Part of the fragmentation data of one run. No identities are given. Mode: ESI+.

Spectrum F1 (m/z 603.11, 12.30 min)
mz,intensity
575.2834,26
574.2051,100
530.3713,30
529.2957,17
528.2080,74
498.2190,40
484.2070,23
482.2158,19
430.1983,17
305.1746,16

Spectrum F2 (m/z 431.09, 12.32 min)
mz,intensity
404.1756,3
403.1631,19
402.2031,100
358.1391,4
340.1394,4
327.2281,2
326.2109,15
305.1500,9

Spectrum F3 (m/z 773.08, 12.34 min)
mz,intensity
754.6257,13
729.8126,11
714.5409,42
713.5233,100
685.1324,19
674.6037,8
652.6691,10
590.4402,12
589.4475,8
525.3877,14

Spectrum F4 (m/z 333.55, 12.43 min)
mz,intensity
305.2579,14
294.2863,55
288.1481,15
287.1594,16
261.0455,100
240.3049,21
208.2386,19
207.0491,35
205.9962,24
186.0378,19

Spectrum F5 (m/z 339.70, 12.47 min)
mz,intensity
325.1260,100
323.0167,5
322.2735,13
279.0712,13
213.1232,8
111.0571,15

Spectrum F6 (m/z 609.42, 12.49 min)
mz,intensity
565.1055,81
564.0851,100
562.9773,59
552.2788,63
550.4338,63
548.5447,56
518.7018,77
496.3574,56
327.2448,94
326.3964,62

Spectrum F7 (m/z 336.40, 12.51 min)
mz,intensity
318.1812,8
317.2953,18
308.2725,10
307.2029,9
305.1690,100
303.1544,14
277.1450,39
275.1841,8
180.0935,15
148.0440,27

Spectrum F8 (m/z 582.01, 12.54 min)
mz,intensity
553.2775,54
538.4250,34
535.2977,90
456.2891,66
343.1879,47
342.1976,43
331.1985,50
330.0423,23
262.0570,86
261.1110,100

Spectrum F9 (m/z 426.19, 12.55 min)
mz,intensity
409.1144,15
408.0904,100
380.1638,14
379.3171,4
378.1996,17
376.0630,13
362.9876,4
362.0449,23
348.1017,3
334.1246,5

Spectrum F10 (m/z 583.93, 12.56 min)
mz,intensity
565.2817,14
552.4617,10
551.4635,11
526.2579,10
525.2961,18
524.2748,11
471.2517,14
443.2238,17
305.1246,86
301.2269,100

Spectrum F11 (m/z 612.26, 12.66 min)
mz,intensity
595.3141,8
594.3890,5
581.6396,8
579.4149,7
569.4914,5
566.2018,5
430.0894,20
356.1405,5
330.2565,100
305.2560,32

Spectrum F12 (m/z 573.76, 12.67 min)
mz,intensity
555.4983,41
545.3132,17
528.3223,100
526.4402,17
515.3948,35
514.3118,29
513.3010,29
463.3311,42
391.3293,17
305.1276,16

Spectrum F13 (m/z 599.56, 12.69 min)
mz,intensity
581.1782,82
580.4651,65
552.3132,100
541.8140,74
530.9896,48
525.6389,59
472.9259,58
436.3820,47
347.9349,48
279.1396,46

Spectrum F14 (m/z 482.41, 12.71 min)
mz,intensity
465.2455,100
463.4108,48
451.2526,85
449.2073,46
436.7404,44
424.2417,43
421.2545,85
393.3031,54
341.0840,92
340.1722,51

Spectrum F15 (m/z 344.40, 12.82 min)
mz,intensity
327.2983,4
326.2158,12
325.1858,20
312.1139,6
311.1523,6
301.2952,4
294.1218,4
287.1870,4
255.2094,7
240.2993,100

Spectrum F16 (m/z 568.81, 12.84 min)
mz,intensity
550.5064,56
549.3617,100
536.5134,47
535.5057,48
525.3019,100
521.8062,40
510.3683,37
509.4411,50
508.5710,37
507.2611,56

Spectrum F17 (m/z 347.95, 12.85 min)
mz,intensity
330.2242,41
329.3597,48
320.2022,39
301.0868,38
289.2681,62
229.2522,37
222.0748,100
206.2525,37
165.0056,77
163.9962,55

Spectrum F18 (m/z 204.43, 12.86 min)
mz,intensity
185.0383,16
177.0625,20
172.0907,29
170.9940,22
158.1039,100
145.1236,24
116.1114,53
115.1156,19
88.0689,52
84.9481,55

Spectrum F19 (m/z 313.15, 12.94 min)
mz,intensity
295.1376,88
294.1067,100
281.3268,87
269.0414,74
267.0887,40
253.1043,55
244.0049,62
222.1058,40
208.2026,77
176.0568,42

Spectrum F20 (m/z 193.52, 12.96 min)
mz,intensity
176.8667,4
176.0011,18
175.1474,31
165.9076,100
151.0428,8
137.1076,8
135.0717,20
126.0831,11
122.9575,4
118.9778,14

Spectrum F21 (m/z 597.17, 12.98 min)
mz,intensity
580.1948,27
579.5443,21
550.0394,33
533.9873,32
471.1766,23
435.2694,20
414.3295,14
358.2011,28
346.0931,51
277.0159,100

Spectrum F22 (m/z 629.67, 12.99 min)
mz,intensity
612.3594,32
611.3922,41
610.3970,42
584.4058,29
571.3591,36
569.5383,22
561.2397,24
518.0217,28
347.3032,100
346.2193,30

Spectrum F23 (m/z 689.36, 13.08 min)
mz,intensity
671.0388,56
670.1767,48
656.5919,34
655.5717,32
631.3549,37
630.3466,59
629.3111,100
620.7605,36
587.2470,34
407.0794,42

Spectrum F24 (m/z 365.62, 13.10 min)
mz,intensity
347.2782,18
323.2270,8
319.2464,11
307.2376,100
305.3332,12
262.3071,92
247.0874,8
203.1035,24
185.0767,14
126.0794,17

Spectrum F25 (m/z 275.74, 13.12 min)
mz,intensity
258.1132,59
248.1030,41
247.1992,100
245.0617,12
217.2708,23
215.9760,16
213.2514,13
201.2278,15
164.0449,16
119.9307,10

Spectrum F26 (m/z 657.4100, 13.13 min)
mz,intensity
641.2909,100
639.7766,55
638.4601,34
613.1799,32
599.5194,35
598.3337,41
597.2142,26
544.6505,26
375.2824,67
374.2350,47

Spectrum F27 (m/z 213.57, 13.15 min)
mz,intensity
201.9035,13
196.0755,12
195.1217,64
181.1192,100
167.0431,14
154.9816,21
154.0268,11
138.9341,19
135.0905,31
126.9504,12

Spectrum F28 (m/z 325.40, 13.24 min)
mz,intensity
294.1802,100
292.1226,7
268.1534,9
265.2204,16
263.2323,12
254.0343,7
251.3152,12
247.0481,5
196.9599,8
138.9140,5

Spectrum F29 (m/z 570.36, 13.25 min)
mz,intensity
552.5220,42
551.4741,44
543.3038,100
542.4236,41
537.3918,58
527.5175,43
526.0508,73
511.3900,95
509.4618,62
480.4152,41

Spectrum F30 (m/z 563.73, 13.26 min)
mz,intensity
546.4736,36
545.4235,78
544.4089,64
531.4733,30
530.3578,31
505.4143,100
503.5599,47
487.5005,47
429.0739,32
281.3107,37

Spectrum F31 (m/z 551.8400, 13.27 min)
mz,intensity
534.3307,28
533.0873,100
509.2804,34
505.2484,25
504.4344,20
503.2077,37
495.3299,22
487.0325,49
473.1554,14
459.0673,28

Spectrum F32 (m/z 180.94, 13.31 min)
mz,intensity
163.1297,25
148.0153,97
140.1169,9
136.9904,15
136.1139,27
124.9932,5
123.1310,26
109.0774,10
102.9011,100
85.9733,8

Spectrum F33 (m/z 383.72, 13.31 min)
mz,intensity
366.6618,16
351.2773,24
349.0847,100
347.1421,13
337.7509,12
327.2708,27
325.9803,17
324.3921,87
321.0727,72
305.2827,28

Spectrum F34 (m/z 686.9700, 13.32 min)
mz,intensity
669.5645,24
667.5664,36
665.7699,49
657.4898,45
655.3226,43
652.0834,25
629.4156,34
627.5189,100
626.6521,26
437.2387,27

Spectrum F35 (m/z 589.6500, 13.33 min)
mz,intensity
571.4597,100
544.3969,25
543.5969,27
531.4128,53
530.6044,42
529.3163,63
311.0403,26
307.3111,33
306.2099,48
305.2016,44

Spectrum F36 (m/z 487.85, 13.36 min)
mz,intensity
469.3841,88
459.2154,52
445.3489,55
443.4600,39
429.3222,100
427.2777,40
399.2243,43
375.2546,49
319.1981,50
305.1302,38

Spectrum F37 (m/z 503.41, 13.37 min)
mz,intensity
474.4476,28
459.3267,24
445.3957,18
444.2920,19
443.2947,100
391.1532,13
377.1288,13
361.1223,16
356.0234,14
355.1433,20

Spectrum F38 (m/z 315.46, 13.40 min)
mz,intensity
298.2645,19
297.2458,20
272.0061,19
270.1684,14
260.1744,14
187.0313,24
181.8444,25
170.0625,100
164.9753,23
134.9381,15

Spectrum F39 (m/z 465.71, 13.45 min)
mz,intensity
447.4362,48
446.4326,34
433.3622,51
419.4351,23
407.3276,72
406.0632,100
404.1687,25
360.7997,24
338.2331,26
337.0361,33

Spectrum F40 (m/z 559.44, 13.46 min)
mz,intensity
540.2714,13
531.2665,23
530.2715,85
513.2349,11
512.3111,36
486.2487,13
433.2680,28
388.2692,20
387.2792,100
320.2675,29

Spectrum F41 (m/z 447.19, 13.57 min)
mz,intensity
420.1748,9
419.2823,26
418.3213,17
415.2345,9
414.2158,35
411.1366,65
398.2035,13
397.0689,100
365.2663,12
305.2452,25

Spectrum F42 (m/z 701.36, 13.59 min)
mz,intensity
683.6964,32
670.5181,24
669.2581,62
655.4120,19
643.4736,25
642.5873,30
641.5306,100
640.6051,19
451.2131,29
419.2719,46

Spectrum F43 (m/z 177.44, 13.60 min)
mz,intensity
160.0608,19
159.0565,22
149.0424,100
135.1180,25
121.0305,81
106.9698,14
95.0343,23
93.1144,4
88.9492,25
81.1110,9

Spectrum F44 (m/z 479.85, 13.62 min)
mz,intensity
461.2604,90
448.3958,30
447.3974,100
435.2671,27
422.3630,21
421.2462,58
419.5010,45
418.8896,21
411.0718,53
305.2739,79

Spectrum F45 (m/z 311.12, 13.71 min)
mz,intensity
293.2509,92
292.3037,53
282.1574,85
279.1764,87
278.2900,100
268.0171,78
264.2005,64
253.2775,93
252.2533,48
164.0652,56

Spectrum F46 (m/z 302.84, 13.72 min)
mz,intensity
273.9650,37
246.1661,57
242.8874,59
223.7424,38
189.1129,56
188.1380,43
175.9574,100
150.1245,45
122.0625,68
112.9372,55

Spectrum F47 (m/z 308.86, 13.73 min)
mz,intensity
290.1900,15
281.1145,11
280.1472,84
279.3100,9
263.1825,15
262.1544,100
236.2063,14
234.1403,12
195.1574,8
137.0601,39

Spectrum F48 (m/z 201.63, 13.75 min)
mz,intensity
184.0326,100
173.1050,11
168.9861,44
159.0372,11
141.9537,9
140.8754,31
108.9523,10
107.9935,62
90.8668,23
76.9978,12

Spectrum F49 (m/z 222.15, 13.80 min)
mz,intensity
204.2629,5
203.0986,20
195.0718,7
194.1783,8
193.1226,9
190.2345,4
178.1426,3
177.1241,10
165.0404,13
162.9593,100

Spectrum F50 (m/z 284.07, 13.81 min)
mz,intensity
265.1767,12
255.1956,23
253.1614,33
251.0093,32
237.0005,79
209.0777,28
207.0665,9
205.0737,15
158.0505,100
125.9182,8

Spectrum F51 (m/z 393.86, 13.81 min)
mz,intensity
376.2891,13
375.1900,23
361.3121,15
349.2672,10
336.3495,34
335.3876,100
282.2664,13
281.2666,16
268.2436,11
126.0582,15

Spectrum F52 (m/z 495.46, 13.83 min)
mz,intensity
477.2390,28
467.2170,25
463.2211,29
450.2875,22
440.3015,21
439.3334,100
436.0857,31
435.2011,25
434.3508,20
382.2614,35

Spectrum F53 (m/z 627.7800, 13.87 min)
mz,intensity
610.4890,41
609.5393,34
608.5616,56
595.5215,40
583.5886,32
570.3827,29
569.2896,57
515.3934,30
389.2559,29
345.1254,100

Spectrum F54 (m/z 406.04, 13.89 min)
mz,intensity
388.2498,29
387.3461,73
378.2768,25
373.3443,28
348.2189,45
347.2161,100
345.0496,56
317.2468,25
293.2095,81
280.0945,71

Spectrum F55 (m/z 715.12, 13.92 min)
mz,intensity
696.7358,15
695.8480,16
683.5603,14
657.2968,24
655.5297,31
602.4612,17
433.3462,14
432.3215,35
431.3906,20
308.1737,100

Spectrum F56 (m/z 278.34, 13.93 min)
mz,intensity
261.2395,100
250.1401,41
249.1703,43
245.2465,35
233.1349,57
221.1497,53
219.2065,64
189.0893,50
165.9937,74
165.1346,44

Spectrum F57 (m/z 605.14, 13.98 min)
mz,intensity
595.2722,74
587.2526,98
573.3215,54
561.5098,100
558.1537,75
545.5333,60
530.2372,87
469.4372,74
437.3354,46
409.2769,49

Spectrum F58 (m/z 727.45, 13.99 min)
mz,intensity
700.3280,9
699.3061,100
683.5750,8
667.3137,18
655.2756,15
653.2185,41
623.3326,25
563.2050,8
430.1455,9
373.3073,8

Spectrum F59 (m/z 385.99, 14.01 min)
mz,intensity
369.2047,7
368.1570,21
367.4328,12
358.2373,8
350.1101,68
349.3071,10
325.2873,12
324.3773,100
321.9955,37
287.1778,13

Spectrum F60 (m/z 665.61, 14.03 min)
mz,intensity
648.3085,7
647.3627,20
636.1352,13
609.4097,20
608.3796,100
607.4417,18
553.3246,7
552.2971,33
551.3165,7
311.3671,6

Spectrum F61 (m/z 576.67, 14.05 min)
mz,intensity
559.2642,35
557.4640,15
545.4346,26
544.3206,43
543.6151,18
534.4110,16
533.2755,100
530.2631,16
517.3886,21
502.2268,24

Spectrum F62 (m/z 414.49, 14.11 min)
mz,intensity
397.1721,20
396.4233,8
365.2887,6
303.0688,7
302.1251,20
301.1155,100
295.2733,11
189.0734,12
171.0215,11
132.0361,14

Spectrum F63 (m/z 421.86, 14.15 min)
mz,intensity
404.3083,13
403.2925,46
389.1620,21
377.2529,21
375.2532,17
364.4380,21
363.2445,100
321.1647,85
318.3548,73
147.0169,18

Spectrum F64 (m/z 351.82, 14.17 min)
mz,intensity
334.1757,20
333.1882,100
319.2441,46
305.2721,29
294.1887,36
293.2849,78
291.2112,18
272.2798,18
247.0790,23
223.0545,21

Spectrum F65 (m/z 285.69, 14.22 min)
mz,intensity
257.2510,27
255.0545,32
253.2379,100
248.9672,45
241.1229,37
228.1471,67
226.9855,99
225.0798,27
217.1362,37
166.8598,49

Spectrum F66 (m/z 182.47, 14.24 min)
mz,intensity
165.1701,100
155.0910,64
127.0629,23
123.0847,19
109.0100,9
105.0206,70
99.9843,7
98.9151,5
96.9864,4
95.0471,6

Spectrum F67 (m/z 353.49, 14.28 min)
mz,intensity
335.2332,69
334.3710,25
325.9138,33
320.9270,27
295.0912,70
294.1514,100
293.2603,34
279.3212,23
206.0798,78
180.9834,23

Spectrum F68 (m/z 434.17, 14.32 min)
mz,intensity
415.2291,11
406.2428,23
405.2245,100
387.2609,26
377.3329,8
361.2317,8
359.1879,11
308.1534,11
262.1556,20
195.2120,11

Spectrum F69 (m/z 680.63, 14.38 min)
mz,intensity
663.3692,42
662.2374,20
653.4048,41
652.2643,100
647.3340,25
621.2626,12
576.3330,15
430.2071,14
429.2013,23
305.1187,14

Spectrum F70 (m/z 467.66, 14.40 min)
mz,intensity
449.2943,100
448.4008,62
435.2292,100
430.4652,41
422.1878,41
420.3488,51
408.3134,54
407.3748,51
406.3417,42
393.2041,56

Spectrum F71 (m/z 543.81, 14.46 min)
mz,intensity
525.3445,21
524.5292,18
517.2548,22
516.1755,100
485.3123,28
484.3934,16
483.3025,33
470.1657,50
440.3293,18
419.3244,43

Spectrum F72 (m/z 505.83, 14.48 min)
mz,intensity
487.4552,92
474.4492,27
473.4461,39
462.3266,44
461.2821,68
448.4147,29
447.3728,100
446.2119,37
445.3144,50
371.2729,27

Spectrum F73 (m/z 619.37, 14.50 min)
mz,intensity
601.3904,74
600.4566,69
592.2322,57
590.2058,82
575.2368,45
573.3151,56
572.2303,58
561.2579,75
560.3313,100
559.5385,88

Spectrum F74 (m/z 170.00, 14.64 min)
mz,intensity
153.1086,5
152.0083,30
151.0108,100
141.1322,6
133.0885,13
123.1060,19
109.0311,12
98.9463,5
95.0219,9
88.0098,10

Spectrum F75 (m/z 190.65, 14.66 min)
mz,intensity
175.1314,5
173.0404,100
163.1772,3
158.0345,5
148.9433,12
147.0393,8
144.8641,2
122.9178,5
119.9079,5

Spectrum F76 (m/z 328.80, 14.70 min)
mz,intensity
311.1989,47
310.3074,32
296.0989,60
293.1559,25
284.2186,27
271.0205,35
268.2503,100
228.9619,27
216.0650,33
214.8038,34

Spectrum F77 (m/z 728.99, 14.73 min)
mz,intensity
700.2915,42
699.3198,100
670.4253,14
669.4773,81
668.5773,17
655.2647,21
654.3999,14
653.2680,42
623.3301,19
430.2612,16

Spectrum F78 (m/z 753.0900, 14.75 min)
mz,intensity
694.4481,72
693.4235,100
680.2188,7
629.6227,19
628.7327,15
627.7284,10
606.4024,7
570.5763,23
569.5884,28
548.6566,6

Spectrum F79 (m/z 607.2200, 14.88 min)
mz,intensity
577.2974,7
547.2620,78
544.7308,4
465.3709,12
453.3505,100
223.0343,13
217.2713,54
207.0566,29
191.1147,10

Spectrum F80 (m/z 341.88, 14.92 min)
mz,intensity
327.0890,15
326.0749,75
324.9974,100
323.6924,44
313.2752,29
286.1026,8
248.8726,30
201.1887,8
179.1384,17
117.0138,45

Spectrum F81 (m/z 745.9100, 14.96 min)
mz,intensity
727.5419,47
726.6619,37
717.3246,95
713.3984,38
712.4154,40
687.0636,48
685.3542,100
659.7189,43
657.7982,39
621.5265,55

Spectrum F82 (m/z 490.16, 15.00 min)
mz,intensity
472.4355,35
471.3848,70
459.4166,24
457.3959,45
446.4479,21
445.3773,29
444.4461,19
431.3961,100
430.4433,34
429.3712,49

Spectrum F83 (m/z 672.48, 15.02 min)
mz,intensity
654.9489,2
614.4006,4
613.4160,12
390.2478,55
389.1581,100
306.2781,7
305.1072,10
264.1316,4

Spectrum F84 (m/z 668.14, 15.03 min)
mz,intensity
652.6028,17
650.5849,23
649.5728,31
641.2512,34
635.5271,22
610.4473,35
609.1898,21
599.0305,18
385.3348,100
383.3884,31

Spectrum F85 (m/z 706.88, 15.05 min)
mz,intensity
688.6163,26
687.5660,24
673.5053,24
647.4169,27
646.3770,39
581.2448,35
580.2588,100
467.2563,42
342.1656,95
261.0867,45

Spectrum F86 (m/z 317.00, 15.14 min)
mz,intensity
300.3019,24
299.1177,100
298.1064,32
273.2904,27
271.1641,28
260.0189,27
259.0959,34
256.0752,25
191.1664,35
122.1277,28

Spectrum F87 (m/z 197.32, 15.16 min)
mz,intensity
181.1787,5
180.1740,13
179.1689,100
169.0718,5
152.1120,21
139.0605,5
138.0097,6
112.1250,9
71.9799,19
69.1005,4

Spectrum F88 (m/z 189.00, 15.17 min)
mz,intensity
172.2016,58
171.1944,9
147.0674,2
144.0488,100
131.0616,3
130.0786,15
127.0622,2
126.0656,3
112.0275,2
84.0323,5

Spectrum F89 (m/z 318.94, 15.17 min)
mz,intensity
301.2688,36
300.1921,26
292.1542,24
291.1683,100
290.1358,31
276.0665,24
274.2190,29
261.0750,57
247.1821,24
191.1033,33

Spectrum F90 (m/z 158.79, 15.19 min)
mz,intensity
141.1040,7
131.0160,2
130.0431,33
115.0364,5
89.9967,3
88.9762,100
83.8651,4
81.9624,2
72.0191,11

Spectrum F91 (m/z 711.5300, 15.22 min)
mz,intensity
693.6091,100
692.7186,75
683.3528,72
679.2111,51
667.5507,49
653.3467,51
455.2084,52
429.2124,85
428.3036,62
283.2665,56

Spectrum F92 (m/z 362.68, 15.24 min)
mz,intensity
345.2055,5
340.1394,4
331.1849,5
326.1042,6
305.1997,8
283.2346,5
221.2295,100
205.1087,81
199.1626,10
115.0702,15

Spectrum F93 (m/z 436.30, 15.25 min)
mz,intensity
419.3268,4
418.3380,3
417.3252,3
405.2809,3
377.2792,4
356.9190,5
347.3246,2
302.6778,13
295.2867,11
294.3287,100

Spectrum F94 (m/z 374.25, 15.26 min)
mz,intensity
357.2480,22
356.3632,24
326.2913,19
313.0979,12
295.8727,12
295.2411,51
250.2086,28
249.2910,29
232.9959,15
227.9639,100

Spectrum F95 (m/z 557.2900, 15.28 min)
mz,intensity
540.2747,11
530.3464,78
528.2065,20
512.2546,35
433.3469,22
387.2666,100
375.2600,11
320.2380,26
305.2241,58
275.2009,13

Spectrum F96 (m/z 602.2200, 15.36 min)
mz,intensity
575.3613,26
574.2932,100
530.2808,22
528.2111,81
498.3084,49
484.2480,21
482.1267,17
477.2901,16
430.2140,18
384.2606,17

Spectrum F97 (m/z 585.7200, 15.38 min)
mz,intensity
568.4827,58
567.3505,100
558.2551,80
557.2510,53
553.3218,49
540.3120,46
527.4029,78
458.8646,45
443.4097,46
348.3007,48

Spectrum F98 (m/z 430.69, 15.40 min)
mz,intensity
413.2351,3
412.0619,10
403.2470,18
402.2335,100
340.0559,4
327.1574,3
326.1808,16
311.3823,10
305.1651,8
147.9419,4

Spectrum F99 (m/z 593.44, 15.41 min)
mz,intensity
576.1934,49
575.2709,100
574.4849,42
560.4324,20
549.3249,23
547.4043,22
534.1989,19
533.2942,40
532.6851,26
309.1616,28

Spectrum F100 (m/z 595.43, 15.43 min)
mz,intensity
577.4285,60
576.4223,27
563.4187,23
562.2075,23
550.2825,33
536.1826,21
535.1956,21
358.2170,21
346.2393,33
277.1453,100

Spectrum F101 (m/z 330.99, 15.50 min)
mz,intensity
314.0413,11
313.0970,66
312.0973,4
303.2464,3
281.1671,7
206.0717,100
204.8518,9
183.8817,4
147.9893,41
108.0403,5

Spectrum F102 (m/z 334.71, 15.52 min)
mz,intensity
317.3256,35
304.9879,56
295.2448,86
289.3044,42
277.1238,100
275.1142,26
262.1835,20
215.2289,35
193.2247,39
191.1666,18

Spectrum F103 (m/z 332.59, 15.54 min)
mz,intensity
305.2402,5
303.1739,7
294.3012,5
273.2572,6
261.1698,19
207.0716,16
206.1566,100
203.1819,5
140.1221,8
107.9207,8

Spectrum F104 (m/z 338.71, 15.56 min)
mz,intensity
321.2396,78
320.1599,35
310.2055,42
307.0549,63
292.0576,49
278.8865,65
222.0988,44
213.0452,63
190.9961,100
172.0817,60

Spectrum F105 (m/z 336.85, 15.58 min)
mz,intensity
319.2940,58
318.3943,37
308.1958,100
306.0891,44
292.9126,26
291.1890,23
275.7315,23
247.1400,38
224.0803,23
223.1583,30

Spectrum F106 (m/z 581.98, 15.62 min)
mz,intensity
553.3352,47
539.4130,31
535.2434,84
456.2460,65
343.2009,76
342.1865,47
331.1692,38
330.0099,39
262.1989,100
261.1186,75

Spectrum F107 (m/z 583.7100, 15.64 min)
mz,intensity
566.3816,15
565.2725,18
551.4653,23
550.6046,17
547.4619,18
458.2434,17
367.3763,15
345.1292,22
305.1583,90
301.1747,100

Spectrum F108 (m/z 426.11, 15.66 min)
mz,intensity
409.1776,16
408.0809,100
380.1735,13
379.3914,6
378.1315,19
376.0788,19
363.1050,5
362.0044,29
347.9418,7
334.1980,6

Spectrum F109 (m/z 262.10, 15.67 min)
mz,intensity
243.2563,15
240.8839,12
233.0029,34
231.8204,43
217.7831,22
184.0813,29
183.0405,100
182.1333,24
163.9719,12
149.9668,14

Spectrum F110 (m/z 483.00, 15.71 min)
mz,intensity
465.3866,100
464.3284,80
451.3141,76
450.2611,27
438.2497,37
423.2380,34
410.2455,29
395.2996,52
371.2935,61
341.2706,32

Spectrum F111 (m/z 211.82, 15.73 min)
mz,intensity
194.1249,68
193.0470,100
184.1434,39
182.8914,65
179.1865,23
169.1721,52
168.0702,37
165.0568,27
137.0457,24
121.8722,23

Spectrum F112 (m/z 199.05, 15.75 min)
mz,intensity
181.1703,100
170.0386,22
163.1763,41
154.1101,18
139.0675,18
129.0968,60
115.0403,27
111.0477,67
110.0439,39
84.0273,20

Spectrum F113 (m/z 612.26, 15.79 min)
mz,intensity
599.8201,3
594.2360,3
579.3878,3
485.9802,3
430.2731,18
357.1594,3
330.0696,100
305.1940,35
272.7503,5

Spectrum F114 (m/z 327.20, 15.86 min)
mz,intensity
310.2887,4
309.1569,15
294.2650,14
283.1966,20
263.1784,4
250.9633,6
247.7575,3
237.0573,3
186.1454,100
185.2173,6

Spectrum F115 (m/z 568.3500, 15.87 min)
mz,intensity
550.2397,60
549.3337,78
538.7446,32
535.3661,100
525.3040,44
509.5055,46
507.2967,51
427.0930,28
367.1409,27
206.1587,35

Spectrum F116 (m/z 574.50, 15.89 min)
mz,intensity
557.5041,40
556.6622,59
555.5288,54
543.4302,39
528.2842,100
517.4608,67
516.4421,52
515.4066,90
512.7341,44
428.2323,56

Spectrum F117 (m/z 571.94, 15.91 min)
mz,intensity
554.3627,13
553.2668,13
544.3282,10
543.2694,17
539.4315,23
536.1864,23
522.3047,14
499.2733,13
389.1461,100
311.3865,10

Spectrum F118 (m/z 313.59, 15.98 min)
mz,intensity
296.3256,12
295.2056,24
281.1690,39
269.2313,20
268.2739,100
266.8977,12
253.2349,10
241.0226,11
208.1105,15
181.1896,11

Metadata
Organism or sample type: Mus musculus
Instrument: LTQ FT
Preparation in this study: Tissue sections analysed by nanospray desorption electrospray ionization (nanoDESI) on LTQ FT with data-dependent acquisition; various spray solvents (methanol, acetonitrile, acetone, ethyl acetate) and m/z ranges.
Material: motor pool tissue section
Title: mouse embryo tissue section nanoDESI data dependent collection
